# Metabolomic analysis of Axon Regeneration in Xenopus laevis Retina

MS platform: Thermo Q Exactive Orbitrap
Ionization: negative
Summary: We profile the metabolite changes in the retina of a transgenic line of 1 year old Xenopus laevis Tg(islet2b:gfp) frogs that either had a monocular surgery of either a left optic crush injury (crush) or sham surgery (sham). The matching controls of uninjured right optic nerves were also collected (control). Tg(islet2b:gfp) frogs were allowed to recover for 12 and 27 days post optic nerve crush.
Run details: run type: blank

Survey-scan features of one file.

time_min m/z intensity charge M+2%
14.41 164.8352 1.3e5 - -
14.46 134.8935 1.9e5 - -
14.53 199.8042 1.9e6 - -
14.53 208.0641 9.7e5 - -
14.53 155.8732 7.2e5 - -
14.53 178.8796 3.0e5 - -
14.53 180.8778 1.4e5 - -
14.56 112.9843 1.7e6 - -
14.59 91.0024 3.2e6 - -
14.59 82.9528 3.0e5 - -
14.59 80.9735 1.4e5 - -
14.66 112.9844 1.4e6 - -
14.70 82.9529 3.2e5 - -
14.70 157.8713 2.8e5 - -
14.78 91.0023 3.0e6 - -
14.81 91.0024 6.1e6 - -
